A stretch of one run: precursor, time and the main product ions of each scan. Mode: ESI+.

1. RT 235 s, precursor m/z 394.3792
+++ (40-100%): 59.062 / 381.297 / 381.384. ++ (10-40%): 394.381 / 151.028 / 149.023 / 152.032 / 150.025 / 195.124. + (0-10%): 377.335 / 338.211 / 336.328.

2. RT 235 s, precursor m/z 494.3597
+++ (40-100%): 494.362. ++ (10-40%): 434.299 / 322.349 / 381.382 / 476.350 / 394.296 / 340.355 / 381.404 / 394.374. + (0-10%): 381.293 / 149.026 / 150.025 / 477.431 / 394.211 / 377.317 / 392.292 / 392.273 / 377.344.

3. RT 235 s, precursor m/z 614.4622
+++ (40-100%): 614.463 / 177.091. + (0-10%): 415.234 / 133.064 / 494.369 / 322.349 / 494.353 / 434.297 / 555.181 / 476.343 / 392.281.

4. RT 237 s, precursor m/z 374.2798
+++ (40-100%): 360.327. ++ (10-40%): 374.279 / 163.076 / 343.155 / 360.169. + (0-10%): 360.201.

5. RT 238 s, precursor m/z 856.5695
+++ (40-100%): 856.568 / 814.559. ++ (10-40%): 184.073. + (0-10%): 796.549 / 838.566.

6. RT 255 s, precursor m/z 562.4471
+++ (40-100%): 416.372 / 562.452 / 399.331 / 350.340 / 352.247. ++ (10-40%): 334.240 / 416.269 / 416.329 / 352.277 / 350.354 / 434.323 / 416.299 / 544.452 / 369.348. + (0-10%): 338.238 / 371.326 / 172.107 / 171.059.

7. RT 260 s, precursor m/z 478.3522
+++ (40-100%): 88.113 / 430.390. ++ (10-40%): 297.278. + (0-10%): 174.149 / 355.069 / 88.077.

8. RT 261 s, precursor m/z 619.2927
+++ (40-100%): 606.452. ++ (10-40%): 619.295 / 588.452. + (0-10%): 184.074 / 352.252.

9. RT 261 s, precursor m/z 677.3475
+++ (40-100%): 617.181 / 619.296. ++ (10-40%): 677.349 / 589.283. + (0-10%): 616.176 / 606.446 / 636.316.

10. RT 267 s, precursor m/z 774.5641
+++ (40-100%): 774.559 / 756.553. ++ (10-40%): 184.073. + (0-10%): 647.511.

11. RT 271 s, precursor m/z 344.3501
+++ (40-100%): 344.351. ++ (10-40%): 338.343 / 340.350. + (0-10%): 327.078 / 321.316 / 323.324 / 303.303 / 305.312.

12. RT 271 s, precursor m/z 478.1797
+++ (40-100%): 360.324 / 383.331. ++ (10-40%): 88.113 / 383.399 / 371.104. + (0-10%): 355.069 / 338.342 / 344.350 / 285.007 / 297.079 / 299.063.

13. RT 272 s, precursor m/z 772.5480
+++ (40-100%): 360.324 / 772.549. ++ (10-40%): 184.073. + (0-10%): 697.662.

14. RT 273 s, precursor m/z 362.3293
+++ (40-100%): 338.343. ++ (10-40%): 321.317 / 362.330 / 303.306.

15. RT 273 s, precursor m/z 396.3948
+++ (40-100%): 59.062 / 338.342. ++ (10-40%): 362.331 / 321.316 / 396.396 / 303.304.

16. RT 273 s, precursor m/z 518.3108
+++ (40-100%): 436.310 / 394.300 / 518.313 / 360.327 / 436.345. ++ (10-40%): 412.309 / 149.022 / 391.282 / 392.287 / 476.297 / 454.318. + (0-10%): 376.282 / 496.361 / 362.322 / 338.347 / 180.976 / 494.361 / 245.155.

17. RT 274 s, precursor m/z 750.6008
+++ (40-100%): 344.350 / 413.266. ++ (10-40%): 681.684 / 750.597. + (0-10%): 673.528.

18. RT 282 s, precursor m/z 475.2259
+++ (40-100%): 419.166 / 427.252 / 475.230. ++ (10-40%): 418.164 / 417.159. + (0-10%): 165.029 / 363.101 / 147.019 / 444.382 / 230.009 / 419.264 / 247.012 / 148.022 / 305.031.

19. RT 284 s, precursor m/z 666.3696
+++ (40-100%): 666.370 / 621.312. ++ (10-40%): 643.293. + (0-10%): 509.186 / 565.249.

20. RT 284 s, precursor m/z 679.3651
+++ (40-100%): 679.365. ++ (10-40%): 621.311 / 666.369 / 59.063. + (0-10%): 509.186 / 565.247 / 453.124.

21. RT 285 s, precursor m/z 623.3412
+++ (40-100%): 511.192 / 567.255 / 510.189. ++ (10-40%): 565.247 / 509.185 / 455.129 / 223.052 / 566.252 / 454.126 / 279.115 / 280.118 / 336.182 / 453.123 / 224.056 / 337.183. + (0-10%): 335.178 / 272.209 / 271.206.

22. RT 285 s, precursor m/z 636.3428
+++ (40-100%): 623.317. ++ (10-40%): 511.191 / 567.252 / 510.189 / 455.128. + (0-10%): 454.126 / 223.053 / 224.056 / 280.117 / 566.250.

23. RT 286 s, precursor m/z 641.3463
+++ (40-100%): 624.321. ++ (10-40%): 641.346 / 568.257 / 512.195. + (0-10%): 511.191 / 623.316 / 567.255.

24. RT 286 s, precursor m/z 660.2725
+++ (40-100%): 624.319. ++ (10-40%): 660.270 / 512.193 / 568.257 / 511.191. + (0-10%): 641.344 / 455.129 / 567.253 / 456.131 / 510.193 / 623.316.

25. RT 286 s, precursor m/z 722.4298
+++ (40-100%): 722.430 / 621.311. ++ (10-40%): 102.129. + (0-10%): 660.269 / 509.187 / 565.250 / 624.318.

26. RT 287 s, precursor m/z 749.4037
+++ (40-100%): 621.309 / 722.428. ++ (10-40%): 129.102 / 749.409. + (0-10%): 509.188 / 565.250.

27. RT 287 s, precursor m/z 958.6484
+++ (40-100%): 621.311 / 798.562 / 958.645. ++ (10-40%): 780.555 / 565.248. + (0-10%): 184.073 / 509.185.

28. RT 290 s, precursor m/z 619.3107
+++ (40-100%): 602.476 / 509.180 / 565.244. ++ (10-40%): 584.463 / 560.172 / 337.158 / 364.252. + (0-10%): 500.161.

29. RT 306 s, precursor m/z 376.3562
+++ (40-100%): 376.357 / 279.095 / 219.056. ++ (10-40%): 149.023 / 237.064 / 279.162. + (0-10%): 341.303 / 195.015 / 177.041 / 279.122 / 237.074 / 316.000 / 177.004 / 334.014 / 195.058 / 237.107 / 292.988.

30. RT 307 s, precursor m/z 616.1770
+++ (40-100%): 616.177 / 485.361. ++ (10-40%): 557.165. + (0-10%): 425.341.

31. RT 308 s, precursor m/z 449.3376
+++ (40-100%): 59.062 / 383.330. ++ (10-40%): 449.343 / 383.356.

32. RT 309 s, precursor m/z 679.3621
+++ (40-100%): 675.544 / 184.073. ++ (10-40%): 679.366.

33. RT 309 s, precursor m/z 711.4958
+++ (40-100%): 675.544 / 679.365. ++ (10-40%): 711.496 / 184.074. + (0-10%): 651.148 / 59.062 / 675.423.

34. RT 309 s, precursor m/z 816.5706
+++ (40-100%): 816.576. ++ (10-40%): 675.544 / 184.073 / 679.366. + (0-10%): 711.493 / 756.546 / 798.570 / 675.427 / 758.594 / 813.946 / 413.261.

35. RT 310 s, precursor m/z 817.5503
+++ (40-100%): 817.559. ++ (10-40%): 688.397 / 632.335 / 184.072 / 576.272. + (0-10%): 219.175 / 744.455 / 163.112 / 800.526 / 470.230 / 675.539 / 798.564 / 679.367 / 711.494 / 526.290.

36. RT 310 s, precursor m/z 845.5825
+++ (40-100%): 845.576 / 817.560. ++ (10-40%): 688.395 / 632.331 / 816.574. + (0-10%): 744.465 / 576.271 / 219.174 / 184.074 / 470.229 / 817.476 / 800.530 / 163.111.

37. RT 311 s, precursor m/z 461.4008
+++ (40-100%): 458.420. ++ (10-40%): 461.397 / 325.309. + (0-10%): 174.149 / 429.373 / 413.276.

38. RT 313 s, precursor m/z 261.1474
+++ (40-100%): 195.054 / 158.009 / 140.998.

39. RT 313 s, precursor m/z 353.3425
+++ (40-100%): 69.072. ++ (10-40%): 261.109 / 126.091 / 127.088. + (0-10%): 57.072.

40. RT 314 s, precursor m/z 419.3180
+++ (40-100%): 149.023 / 419.321 / 391.278 / 417.154 / 279.161. ++ (10-40%): 391.294 / 355.265 / 353.367 / 167.033. + (0-10%): 153.056 / 57.075 / 417.175.

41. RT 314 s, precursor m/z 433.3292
+++ (40-100%): 391.291 / 149.023 / 419.311. ++ (10-40%): 419.347 / 209.082 / 417.160 / 71.088 / 279.159 / 167.033 / 85.102 / 373.274 / 155.077. + (0-10%): 175.162 / 419.392.

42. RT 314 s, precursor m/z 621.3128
+++ (40-100%): 621.311 / 391.285 / 436.345 / 149.022. ++ (10-40%): 565.240 / 509.182 / 604.496 / 433.373 / 335.177 / 167.035. + (0-10%): 279.156 / 271.203 / 241.061 / 433.331 / 223.050 / 334.236 / 279.120.

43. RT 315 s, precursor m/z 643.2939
+++ (40-100%): 630.448 / 643.296 / 571.376. ++ (10-40%): 621.317. + (0-10%): 436.342 / 425.400 / 565.245 / 509.183.

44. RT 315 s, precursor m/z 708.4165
+++ (40-100%): 643.292 / 708.412 / 630.443. ++ (10-40%): 571.372 / 88.112 / 643.434. + (0-10%): 621.308 / 643.543 / 567.227.

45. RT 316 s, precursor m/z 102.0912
+++ (40-100%): 60.046 / 102.093 / 60.083. + (0-10%): 58.067.

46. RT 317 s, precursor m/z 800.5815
+++ (40-100%): 800.576 / 723.541. ++ (10-40%): 664.466 / 540.476 / 184.072.

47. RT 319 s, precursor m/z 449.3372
+++ (40-100%): 352.357 / 59.062. ++ (10-40%): 449.339.

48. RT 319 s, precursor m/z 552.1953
+++ (40-100%): 352.357 / 223.064 / 478.386 / 299.060 / 445.118 / 371.105 / 225.042 / 449.336 / 429.084 / 552.199. ++ (10-40%): 355.074 / 352.382 / 359.025 / 313.112 / 281.046 / 447.108 / 285.006 / 315.095.

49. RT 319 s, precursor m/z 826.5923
+++ (40-100%): 826.590 / 808.582 / 219.174 / 817.551 / 564.345. ++ (10-40%): 184.073 / 632.333 / 782.509 / 346.176 / 688.397. + (0-10%): 217.158 / 260.165 / 436.343 / 744.456.

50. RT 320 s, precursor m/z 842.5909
+++ (40-100%): 842.591. ++ (10-40%): 808.585 / 826.592 / 184.073. + (0-10%): 824.581 / 826.516 / 817.557 / 783.456 / 564.347 / 632.333.

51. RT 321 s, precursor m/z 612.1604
+++ (40-100%): 523.261 / 299.061 / 159.080. ++ (10-40%): 355.069 / 297.083 / 612.166 / 595.137 / 223.063 / 159.023 / 383.333 / 447.328 / 373.082. + (0-10%): 281.050 / 489.062 / 225.041 / 215.097 / 447.370 / 253.113.

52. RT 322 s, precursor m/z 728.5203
+++ (40-100%): 707.567 / 728.523 / 648.492. ++ (10-40%): 184.072 / 524.498 / 523.257 / 299.061. + (0-10%): 612.162 / 297.082 / 707.414 / 518.484 / 707.468 / 373.077 / 355.064 / 523.291.

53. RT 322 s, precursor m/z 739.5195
+++ (40-100%): 739.509 / 728.524 / 707.567. ++ (10-40%): 184.073 / 648.496 / 680.434. + (0-10%): 523.257 / 297.090 / 524.499 / 299.059 / 88.113 / 728.469 / 707.369 / 707.463 / 524.521 / 523.290 / 505.087 / 669.499.

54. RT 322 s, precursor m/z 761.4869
+++ (40-100%): 739.510. ++ (10-40%): 728.527 / 761.491 / 680.442 / 707.569 / 219.173 / 648.499. + (0-10%): 688.391 / 184.069 / 739.417 / 632.350 / 524.504.

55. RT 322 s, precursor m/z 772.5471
+++ (40-100%): 772.548. ++ (10-40%): 184.073 / 739.504. + (0-10%): 632.333 / 219.174 / 761.573 / 761.492 / 707.570 / 680.442 / 761.600 / 728.522 / 761.449 / 761.394 / 703.560 / 648.521 / 600.502 / 688.417 / 761.540.

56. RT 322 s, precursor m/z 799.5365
+++ (40-100%): 772.545 / 799.527. ++ (10-40%): 184.073 / 739.497. + (0-10%): 391.284 / 392.287 / 219.172 / 707.565 / 728.537 / 761.587 / 782.516.

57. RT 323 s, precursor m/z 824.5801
+++ (40-100%): 824.578 / 799.537. ++ (10-40%): 772.547 / 184.073. + (0-10%): 806.569 / 219.175 / 391.281 / 392.288 / 781.560 / 739.507 / 632.341 / 650.417.

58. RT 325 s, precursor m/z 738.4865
+++ (40-100%): 653.440. ++ (10-40%): 738.484 / 670.468. + (0-10%): 519.370.

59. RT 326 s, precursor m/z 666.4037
+++ (40-100%): 643.328 / 621.346. + (0-10%): 649.342.

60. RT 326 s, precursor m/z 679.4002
+++ (40-100%): 679.399 / 621.347. ++ (10-40%): 643.325 / 666.374 / 59.062 / 340.359. + (0-10%): 643.289 / 649.340.

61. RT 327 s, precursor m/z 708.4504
+++ (40-100%): 701.559. ++ (10-40%): 184.073 / 708.443. + (0-10%): 88.113.

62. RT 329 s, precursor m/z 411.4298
+++ (40-100%): 352.357 / 388.354. ++ (10-40%): 411.430 / 388.228. + (0-10%): 388.278 / 270.312.

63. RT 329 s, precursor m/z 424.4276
+++ (40-100%): 352.358 / 59.062 / 388.351. ++ (10-40%): 388.373 / 411.423. + (0-10%): 411.364 / 407.389 / 239.148 / 133.084 / 411.443 / 353.721.

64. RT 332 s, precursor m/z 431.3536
+++ (40-100%): 429.372. ++ (10-40%): 165.091. + (0-10%): 413.264 / 191.107 / 163.111 / 177.091 / 219.137.

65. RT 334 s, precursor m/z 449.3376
+++ (40-100%): 59.063 / 436.342 / 149.022 / 391.284. ++ (10-40%): 167.035 / 279.159.

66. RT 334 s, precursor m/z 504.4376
+++ (40-100%): 504.433 / 449.356. ++ (10-40%): 391.280 / 436.336 / 449.333 / 431.384 / 149.024. + (0-10%): 449.290 / 279.164 / 165.091 / 431.410.

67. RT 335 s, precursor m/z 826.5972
+++ (40-100%): 804.552 / 808.582. ++ (10-40%): 767.457 / 643.468 / 184.073 / 815.567. + (0-10%): 219.174.

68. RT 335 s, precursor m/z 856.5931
+++ (40-100%): 826.534. ++ (10-40%): 808.586 / 643.470 / 804.558 / 767.459. + (0-10%): 856.591 / 184.073.

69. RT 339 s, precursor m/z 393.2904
+++ (40-100%): 235.169. ++ (10-40%): 277.216 / 179.107 / 149.022 / 150.026. + (0-10%): 151.029 / 169.042 / 393.292 / 168.040.

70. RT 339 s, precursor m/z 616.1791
+++ (40-100%): 439.204 / 616.175 / 551.329 / 383.141 / 495.267. ++ (10-40%): 327.078 / 557.167. + (0-10%): 393.274 / 235.168.

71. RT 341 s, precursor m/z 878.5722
+++ (40-100%): 842.580. ++ (10-40%): 878.565 / 829.582.

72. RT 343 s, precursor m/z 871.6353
+++ (40-100%): 854.569. ++ (10-40%): 184.073.

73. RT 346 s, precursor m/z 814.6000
+++ (40-100%): 756.553 / 781.555 / 184.073. ++ (10-40%): 814.600.

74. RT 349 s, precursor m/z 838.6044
+++ (40-100%): 780.554. ++ (10-40%): 838.604 / 730.538 / 184.072. + (0-10%): 830.571.

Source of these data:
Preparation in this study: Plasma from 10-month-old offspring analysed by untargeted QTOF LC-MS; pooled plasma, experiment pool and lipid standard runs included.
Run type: pooled QC
Title: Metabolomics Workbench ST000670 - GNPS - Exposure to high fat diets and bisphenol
